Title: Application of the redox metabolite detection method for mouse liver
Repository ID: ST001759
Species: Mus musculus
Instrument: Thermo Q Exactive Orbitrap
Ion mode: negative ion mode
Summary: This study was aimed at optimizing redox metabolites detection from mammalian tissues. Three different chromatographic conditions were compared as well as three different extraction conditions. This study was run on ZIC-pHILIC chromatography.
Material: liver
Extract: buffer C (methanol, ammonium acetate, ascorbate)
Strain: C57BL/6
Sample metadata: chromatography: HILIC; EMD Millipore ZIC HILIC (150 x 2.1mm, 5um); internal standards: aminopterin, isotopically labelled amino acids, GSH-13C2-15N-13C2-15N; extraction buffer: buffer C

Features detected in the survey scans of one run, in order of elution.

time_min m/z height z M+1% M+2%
4.89 147.045 1.5e5 1 11 -
4.89 411.110 7.1e4 1 25 -
4.89 509.114 5.7e4 1 30 -
4.89 112.017 3.6e4 - - -
4.89 111.024 3.4e4 - - -
4.89 418.169 2.3e4 - - -
4.89 510.221 2.2e4 - - -
4.89 119.050 2.1e4 - - -
4.89 213.016 2.1e4 - - -
4.91 281.018 6.5e4 - - -
4.91 531.096 5.0e4 - - -
4.91 495.117 3.1e4 - - -
4.91 96.977 1.1e5 - - -
4.91 175.013 4.6e4 - - -
4.91 140.035 2.9e4 - - -
4.91 93.018 2.7e4 - - -
4.91 381.007 2.5e4 - - -
4.91 204.064 2.3e4 - - -
4.91 299.020 2.2e4 - - -
4.93 327.045 3.0e4 - - -
4.93 481.194 2.6e4 - - -
4.94 555.240 7.1e4 1 17 -
4.94 509.218 6.2e4 - - -
4.94 569.255 5.8e4 1 40 -
4.94 488.136 5.6e4 1 16 -
4.94 321.011 4.7e4 - - -
4.94 537.248 3.9e4 1 28 -
4.94 583.271 3.4e4 1 40 -
4.94 254.046 3.0e4 - - -
4.94 386.983 2.9e4 - - -
4.94 339.327 2.7e4 - - -
4.94 200.057 2.6e4 - - -
4.94 430.124 2.2e4 - - -
4.96 266.048 6.0e4 - - -
4.97 371.009 7.6e4 - - -
4.97 89.021 6.7e4 - - -
4.97 196.011 5.6e4 - - -
4.97 435.090 4.4e4 1 27 -
4.97 111.024 3.9e4 - - -
4.97 232.925 3.7e4 - - -
4.97 252.035 3.5e4 - - -
4.97 114.020 3.3e4 - - -
4.97 365.047 3.0e4 - - -
4.97 171.052 3.0e4 - - -
4.97 328.047 3.0e4 - - -
4.97 398.102 2.8e4 - - -
4.97 223.134 2.6e4 - - -
4.97 541.223 2.2e4 - - -
4.97 262.153 2.1e4 - - -
4.97 126.020 2.1e4 - - -
4.99 494.108 7.0e4 - - -
4.99 232.029 3.8e4 - - -
4.99 207.139 3.7e4 - - -
4.99 151.077 2.9e4 - - -
4.99 155.072 2.9e4 - - -
4.99 107.050 2.7e4 - - -
4.99 309.034 2.4e4 - - -
4.99 202.018 2.3e4 - - -
5.02 154.051 1.3e5 - - -
5.02 201.058 9.8e4 - - -
5.02 341.080 7.1e4 - - -
5.02 245.030 5.5e4 - - -
5.02 112.015 4.3e4 - - -
5.02 324.094 3.4e4 - - -
5.02 394.966 2.5e4 - - -
5.02 144.975 2.3e4 - - -
5.02 221.155 2.1e4 - - -
5.04 251.043 6.0e4 - - -
5.04 443.108 2.5e4 - - -
5.04 104.043 9.3e4 - - -
5.04 423.065 3.7e4 - - -
5.04 842.562 2.4e4 - - -
5.04 80.012 2.1e4 - - -
5.04 123.009 2.1e4 - - -
5.07 200.061 4.4e4 - - -
5.07 320.092 4.2e4 - - -
5.07 344.036 3.6e4 - - -
5.07 152.035 3.5e4 - - -
5.07 191.108 3.0e4 - - -
5.07 116.080 2.8e4 - - -
5.07 130.931 2.8e4 - - -
5.07 253.144 2.2e4 - - -
5.09 245.078 3.0e4 - - -
5.09 94.993 2.9e4 - - -
5.09 93.019 2.8e4 - - -
5.09 401.083 2.7e4 - - -
5.12 89.047 7.5e4 - - -
5.12 333.094 4.0e4 - - -
5.12 431.587 3.1e4 - - -
5.12 84.045 2.3e4 - - -
5.12 182.989 2.3e4 - - -
5.12 267.144 2.2e4 - - -
5.12 293.143 2.1e4 - - -
5.14 138.020 9.9e4 - - -
5.14 173.082 3.4e4 - - -
5.14 241.048 2.3e4 - - -
5.14 235.134 2.2e4 - - -
5.14 123.056 2.2e4 - - -
5.14 89.007 2.1e4 - - -
5.14 179.056 2.1e4 - - -
5.17 379.101 4.6e4 - - -
5.17 93.001 4.1e4 - - -
5.17 93.019 3.0e4 - - -
5.17 298.047 3.0e4 - - -
5.17 72.993 2.9e4 - - -
5.17 117.036 2.8e4 - - -
5.17 175.025 2.5e4 - - -
5.17 276.932 2.4e4 - - -
5.17 154.015 2.4e4 - - -
5.19 160.062 1.4e5 - - -
5.19 146.046 1.3e5 - - -
5.19 89.015 6.9e4 - - -
5.19 203.104 3.8e4 - - -
5.19 136.028 3.2e4 - - -
5.19 100.040 3.1e4 - - -
5.19 159.066 2.7e4 - - -
5.19 208.029 2.7e4 - - -
5.19 143.035 2.5e4 - - -
5.22 89.002 9.1e4 - - -
5.22 258.921 5.9e4 - - -
5.22 188.061 5.9e4 - - -
5.22 96.970 3.7e4 - - -
5.22 212.980 3.4e4 - - -
5.22 149.097 3.1e4 - - -
5.22 153.092 2.9e4 - - -
5.22 234.158 2.8e4 - - -
5.22 180.989 2.7e4 - - -
5.22 236.096 2.3e4 - - -
5.22 166.015 2.2e4 - - -
5.22 249.171 2.1e4 - - -
5.22 241.991 2.1e4 - - -
5.24 115.021 1.1e5 - - -
5.24 89.034 7.8e4 - - -
5.24 182.010 2.5e4 - - -
5.24 136.975 2.2e4 - - -
5.24 227.129 2.2e4 - - -
5.27 189.058 1.7e5 - - -
5.27 197.006 1.4e5 - - -
5.27 154.947 8.0e4 - - -
5.27 293.052 6.8e4 - - -
5.27 187.033 6.0e4 - - -
5.27 232.925 5.6e4 - - -
5.27 222.016 5.0e4 - - -
5.27 150.002 3.9e4 - - -
5.27 129.039 3.7e4 - - -
5.27 117.036 3.6e4 - - -
5.27 172.987 3.1e4 - - -
5.27 223.076 3.0e4 - - -
5.27 339.327 2.7e4 - - -
5.27 337.016 2.6e4 - - -
5.27 342.963 2.4e4 - - -
5.29 315.034 4.0e4 - - -
5.29 71.014 1.3e5 - - -
5.29 89.032 5.7e4 - - -
5.29 192.998 5.6e4 - - -
5.29 236.998 4.3e4 - - -
5.29 255.032 3.5e4 - - -
5.29 301.057 3.3e4 - - -
5.29 211.134 3.1e4 - - -
5.29 295.265 2.5e4 - - -
5.29 149.010 2.4e4 - - -
5.29 141.019 2.1e4 - - -
5.32 188.939 1.4e5 - - -
5.32 96.978 1.3e5 - - -
5.32 302.970 5.4e4 - - -
5.32 337.206 3.6e4 - - -
5.32 238.128 3.0e4 - - -
5.32 360.072 2.5e4 - - -
5.32 86.025 2.2e4 - - -
5.34 278.951 2.4e4 - - -
5.34 262.977 5.4e4 - - -
5.34 194.082 3.7e4 - - -
5.34 111.045 3.4e4 - - -
5.34 156.943 3.2e4 - - -
5.34 310.878 2.6e4 - - -
5.34 80.012 2.5e4 - - -
5.34 243.124 2.4e4 - - -
5.34 279.039 2.4e4 - - -
5.34 229.083 2.2e4 - - -
5.34 233.191 2.1e4 - - -
5.37 228.932 1.2e5 - - -
5.37 220.009 8.7e4 - - -
5.37 89.015 8.0e4 - - -
5.37 343.069 6.6e4 - - -
5.37 251.004 6.5e4 - - -
5.37 235.082 4.0e4 - - -
5.37 194.046 3.9e4 - - -
5.37 187.098 3.4e4 - - -
5.37 302.069 2.8e4 - - -
5.37 226.083 2.5e4 - - -
5.37 267.144 2.5e4 - - -
5.37 328.981 2.4e4 - - -
5.37 175.025 2.2e4 - - -
5.37 490.874 2.1e4 - - -
5.39 270.976 3.7e4 - - -
5.39 298.990 1.2e5 - - -
5.39 244.051 6.5e4 - - -
5.39 232.925 5.9e4 - - -
5.39 223.009 4.3e4 - - -
5.39 288.986 3.6e4 - - -
5.39 107.050 3.4e4 - - -
5.39 236.106 2.4e4 - - -
5.39 279.109 2.2e4 - - -
5.39 166.051 2.2e4 - - -
5.39 276.048 2.2e4 - - -
5.42 89.046 6.5e4 - - -
5.42 394.965 4.6e4 - - -
5.42 244.906 3.9e4 - - -
5.42 127.040 3.3e4 - - -
5.42 125.024 2.9e4 - - -
5.42 223.077 2.9e4 - - -
5.42 114.024 2.8e4 - - -
5.42 194.940 2.7e4 - - -
5.44 87.045 1.5e5 - - -
5.44 122.968 1.0e5 - - -
5.44 89.033 5.2e4 - - -
5.44 207.012 2.8e4 - - -
5.44 112.040 2.5e4 - - -
5.44 133.066 2.3e4 - - -
5.47 294.904 4.2e4 - - -
5.47 114.020 3.9e4 - - -
5.47 125.900 3.3e4 - - -
5.47 103.015 2.8e4 - - -
5.47 179.056 2.4e4 - - -
5.49 187.049 1.4e5 - - -
5.49 204.913 7.8e4 - - -
5.49 89.033 4.8e4 - - -
5.49 89.047 4.7e4 - - -
5.49 194.075 4.2e4 - - -
5.49 222.011 3.8e4 - - -
5.49 156.943 3.3e4 - - -
5.49 96.970 3.0e4 - - -
5.49 136.974 2.7e4 - - -
5.49 238.128 2.5e4 - - -
5.49 221.182 2.4e4 - - -
5.52 180.989 2.2e4 - - -
5.54 162.960 8.2e4 - - -
5.54 142.087 3.0e4 - - -
5.54 184.968 2.7e4 - - -
5.54 132.868 2.6e4 - - -
5.54 276.932 2.5e4 - - -
5.54 334.897 2.4e4 - - -
5.54 236.105 2.2e4 - - -
5.54 341.197 2.2e4 - - -
5.54 292.192 2.1e4 - - -
5.57 137.105 1.6e5 - - -
5.57 298.914 3.8e4 - - -
5.57 223.077 3.4e4 - - -
5.57 159.030 2.6e4 - - -
5.57 183.139 2.1e4 - - -
5.59 89.028 1.8e5 - - -
5.59 289.038 4.8e4 - - -
5.59 154.943 3.9e4 - - -
5.59 244.986 3.6e4 - - -
5.59 207.139 3.6e4 - - -
5.59 131.084 3.0e4 - - -
5.59 194.940 2.8e4 - - -
5.59 320.896 2.7e4 - - -
5.59 236.979 2.4e4 - - -
5.59 89.002 2.4e4 - - -
5.59 138.942 2.4e4 - - -
5.59 123.009 2.2e4 - - -
5.59 465.304 2.2e4 - - -
5.62 283.164 4.6e4 - - -
5.62 191.108 2.4e4 - - -
5.62 235.134 2.3e4 - - -
5.62 86.025 2.3e4 - - -
5.62 153.092 2.2e4 - - -
5.64 142.999 5.3e4 - - -
5.64 215.065 4.9e4 - - -
5.67 146.966 1.1e5 - - -
5.67 253.093 6.6e4 - - -
5.67 270.943 2.5e4 - - -
5.67 283.256 2.4e4 - - -
5.67 170.081 2.1e4 - - -
5.69 152.002 9.8e4 - - -
5.69 204.971 4.1e4 - - -
5.69 193.009 3.6e4 - - -
5.69 206.067 3.0e4 - - -
5.71 394.966 2.6e4 - - -
5.72 89.027 3.5e4 - - -
5.72 253.032 3.5e4 - - -
5.72 213.143 3.0e4 - - -
5.72 156.943 2.8e4 - - -
5.72 123.056 2.7e4 - - -
5.72 130.993 2.3e4 - - -
5.74 686.146 1.2e5 - - -
5.74 155.002 8.4e4 - - -
5.74 182.989 4.4e4 - - -
5.74 165.997 2.4e4 - - -
5.74 205.010 2.2e4 - - -
5.77 112.040 2.8e4 - - -
5.77 492.171 2.8e4 - - -
5.79 687.149 4.2e4 - - -
5.79 329.048 8.4e4 1 17 -
5.79 395.020 4.0e4 - - -
5.79 330.069 2.8e4 - - -
5.79 132.982 2.2e4 - - -
5.81 579.119 2.7e4 - - -
5.82 141.018 2.9e4 - - -
5.82 72.993 2.3e4 - - -
5.82 159.103 2.1e4 - - -
5.84 177.041 8.5e4 - - -
5.84 144.976 3.9e4 - - -
5.84 200.020 3.6e4 - - -
5.84 371.059 2.7e4 - - -
5.84 157.051 2.2e4 - - -
5.87 116.035 1.1e5 - - -
5.87 349.077 5.1e4 - - -
5.87 157.013 3.7e4 - - -
5.87 221.182 2.6e4 - - -
5.87 207.012 2.4e4 - - -
5.87 182.010 2.3e4 - - -
5.87 370.090 2.1e4 - - -
5.89 365.037 1.1e5 - - -
5.89 230.115 2.7e4 - - -
5.89 205.065 1.3e5 - - -
5.89 233.030 1.3e5 - - -
5.89 155.002 8.7e4 - - -
5.89 163.025 8.0e4 - - -
5.89 355.052 5.4e4 - - -
5.89 267.085 2.8e4 - - -
5.89 218.055 2.6e4 - - -
5.89 160.098 2.5e4 - - -
5.92 351.056 6.6e4 - - -
5.92 388.100 4.5e4 - - -
5.92 397.093 3.3e4 - - -
5.92 352.051 3.1e4 - - -
5.92 136.974 3.0e4 - - -
5.92 558.141 2.8e4 - - -
5.92 158.119 2.7e4 - - -
5.92 281.089 2.6e4 - - -
5.92 307.105 2.4e4 - - -
5.94 535.154 1.3e5 - - -
5.94 155.010 1.2e5 - - -
5.94 119.035 1.1e5 - - -
5.94 268.070 9.6e4 - - -
5.94 470.190 5.9e4 - - -
5.94 195.045 4.9e4 - - -
5.94 149.045 4.7e4 - - -
5.94 131.010 4.5e4 - - -
5.94 150.017 4.3e4 - - -
5.94 424.579 4.3e4 - - -
5.94 231.099 3.7e4 - - -
5.94 396.116 3.6e4 - - -
5.94 204.539 3.1e4 - - -
5.94 418.099 3.1e4 - - -
5.94 379.082 2.8e4 - - -
5.94 182.536 2.6e4 - - -
5.94 140.986 2.6e4 - - -
5.94 323.038 2.5e4 - - -
5.94 176.057 2.5e4 - - -
5.94 89.027 2.3e4 - - -
5.94 820.573 2.2e4 - - -
5.94 144.067 2.2e4 - - -
5.97 147.066 1.0e5 - - -
5.97 136.028 5.2e4 - - -
5.97 126.905 3.6e4 - - -
5.97 176.093 3.1e4 - - -
5.97 96.970 2.9e4 - - -
5.97 130.092 2.8e4 - - -
5.97 151.077 2.7e4 - - -
5.97 111.045 2.7e4 - - -
5.97 92.025 2.6e4 - - -
5.97 93.018 2.5e4 - - -
5.97 232.925 2.4e4 - - -
5.97 449.025 2.1e4 - - -
5.99 557.138 9.3e4 - - -
5.99 406.135 1.1e5 - - -
5.99 139.051 6.6e4 - - -
5.99 305.030 3.4e4 - - -
5.99 359.085 3.2e4 - - -
5.99 344.036 3.1e4 - - -
5.99 536.157 3.0e4 - - -
5.99 133.066 2.5e4 - - -
5.99 157.051 2.5e4 - - -
5.99 96.009 2.2e4 - - -
5.99 319.079 2.1e4 - - -
6.02 178.041 8.6e4 - - -
6.02 217.119 4.3e4 - - -
6.02 116.080 3.6e4 - - -
6.02 112.012 2.7e4 - - -
6.02 281.115 2.5e4 - - -
6.02 131.084 2.1e4 - - -
6.04 384.153 3.5e4 - - -
6.04 283.069 2.6e4 - - -
6.04 441.090 6.6e4 1 19 -
6.04 429.152 4.5e4 - - -
6.04 348.087 4.1e4 - - -
6.04 270.252 3.1e4 - - -
6.04 143.035 3.1e4 - - -
6.04 275.041 2.8e4 - - -
6.04 188.093 2.4e4 - - -
6.04 180.989 2.1e4 - - -
6.06 358.093 7.6e4 - - -
6.07 174.013 1.1e5 - - -
6.07 463.072 7.3e4 - - -
6.07 201.113 4.7e4 - - -
6.07 203.020 4.7e4 - - -
6.07 244.094 4.4e4 - - -
